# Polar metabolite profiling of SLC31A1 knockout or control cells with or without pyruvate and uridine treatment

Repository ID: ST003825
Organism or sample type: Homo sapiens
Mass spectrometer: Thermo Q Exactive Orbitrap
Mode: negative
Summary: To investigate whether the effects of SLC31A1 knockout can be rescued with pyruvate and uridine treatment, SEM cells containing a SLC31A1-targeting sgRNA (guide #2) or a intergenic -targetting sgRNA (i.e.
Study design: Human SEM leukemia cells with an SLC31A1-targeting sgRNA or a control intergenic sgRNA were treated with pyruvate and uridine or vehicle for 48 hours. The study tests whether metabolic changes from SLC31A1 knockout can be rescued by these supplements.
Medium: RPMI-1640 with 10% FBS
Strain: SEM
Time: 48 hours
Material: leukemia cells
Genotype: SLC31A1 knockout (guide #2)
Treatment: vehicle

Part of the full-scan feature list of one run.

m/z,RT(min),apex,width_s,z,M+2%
400.896,17.94,3.5e5,22,-,-
760.760,17.94,2.9e5,19,-,-
162.905,17.94,2.7e5,16,-,-
838.397,17.94,2.6e5,10,-,-
845.730,17.94,2.4e5,22,-,-
571.822,17.94,2.2e5,8,-,-
590.816,17.94,2.1e5,12,-,-
909.715,17.94,2.0e5,7,-,-
489.853,17.94,1.9e5,22,-,-
628.831,17.94,1.9e5,22,-,-
600.817,17.94,1.8e5,10,-,-
98.024,17.94,1.8e5,15,-,-
96.970,17.94,1.6e5,6,-,-
230.948,17.94,1.5e5,18,-,-
694.804,17.94,1.5e5,12,-,-
122.931,17.94,1.3e5,29,-,-
697.110,17.94,1.2e5,4,3,-
453.851,17.96,1.4e6,16,1,-
348.889,17.96,1.0e6,22,-,-
666.283,17.96,6.3e5,20,2,-
375.923,17.96,5.0e5,23,1,-
613.302,17.96,4.9e5,20,-,-
614.804,17.96,4.0e5,23,-,-
400.924,17.96,2.3e5,25,-,-
454.352,17.96,2.0e5,18,2,-
294.870,17.96,1.8e5,26,-,-
383.889,17.96,1.3e5,20,-,-
648.121,17.96,1.1e5,15,-,-
230.936,17.96,1.2e6,29,-,-
277.925,17.96,1.2e6,23,-,-
163.964,17.96,1.1e6,31,-,-
82.975,17.96,9.0e5,31,-,-
789.409,17.96,8.1e5,23,-,-
719.266,17.96,7.9e5,20,-,-
838.064,17.96,7.3e5,16,-,-
343.897,17.96,5.7e5,28,-,-
792.247,17.96,4.0e5,20,-,-
865.731,17.96,3.0e5,12,-,-
165.973,17.96,2.4e5,20,-,-
228.841,17.96,2.3e5,16,-,-
82.973,17.96,2.1e5,26,-,-
103.413,17.96,2.0e5,15,-,-
229.026,17.96,1.6e5,11,-,-
73.978,17.96,1.5e5,9,-,-
420.865,17.96,1.5e5,19,-,-
334.734,17.96,1.3e5,18,-,-
400.656,17.96,1.2e5,12,-,-
684.112,17.96,1.2e5,16,-,-
120.972,17.96,1.1e5,6,-,-
82.087,17.96,1.1e5,7,-,-
540.821,17.96,8.6e4,13,-,-
228.908,17.98,1.6e5,21,-,-
412.886,17.98,7.3e4,18,-,-
96.988,17.99,1.4e6,37,-,-
171.961,17.99,8.4e5,31,-,-
754.088,17.99,7.8e5,18,-,-
162.967,17.99,5.9e5,12,-,-
162.953,17.99,5.2e5,28,-,-
826.734,17.99,4.4e5,22,-,-
873.384,17.99,4.4e5,28,-,-
156.955,17.99,2.6e5,23,-,-
673.800,17.99,2.6e5,19,-,-
812.749,17.99,1.9e5,18,-,-
898.712,17.99,1.8e5,9,-,-
360.895,17.99,1.7e5,23,-,-
698.277,17.99,1.6e5,20,-,-
101.989,17.99,1.5e5,22,-,-
335.931,17.99,1.4e5,15,-,-
386.881,17.99,1.2e5,7,-,-
699.777,17.99,1.1e5,4,-,-
271.962,17.99,8.9e4,13,-,-
73.727,17.99,8.7e4,19,-,-
614.305,17.99,7.8e4,9,-,-
654.301,17.99,7.6e4,7,-,-
417.863,18.01,9.5e4,9,-,-
164.978,18.01,1.1e6,34,-,-
147.963,18.01,5.1e5,32,-,-
580.314,18.01,2.6e5,15,-,-
719.099,18.01,1.5e5,6,-,-
188.871,18.01,9.5e4,6,-,-
402.373,18.01,9.4e4,10,-,-
102.990,18.01,8.2e4,10,-,-
268.974,18.03,1.0e5,10,-,-
228.923,18.04,3.8e5,29,-,-
124.972,18.04,2.9e5,35,-,-
878.715,18.04,1.9e5,10,-,-
803.073,18.04,1.3e5,7,-,-
190.955,18.06,7.0e5,32,-,-
162.967,18.06,5.0e5,10,-,-
127.004,18.06,2.7e5,6,-,-
211.953,18.06,1.8e5,25,-,-
188.956,18.06,1.3e5,9,-,-
285.990,18.06,9.5e4,4,-,-
122.963,18.09,1.9e5,9,-,-
400.890,18.09,1.6e5,6,-,-
143.108,18.09,1.6e5,9,-,-
895.707,18.09,1.3e5,6,-,-
242.946,18.09,8.6e4,9,-,-
898.211,18.11,9.9e4,7,-,-
396.963,18.13,9.8e4,6,-,-
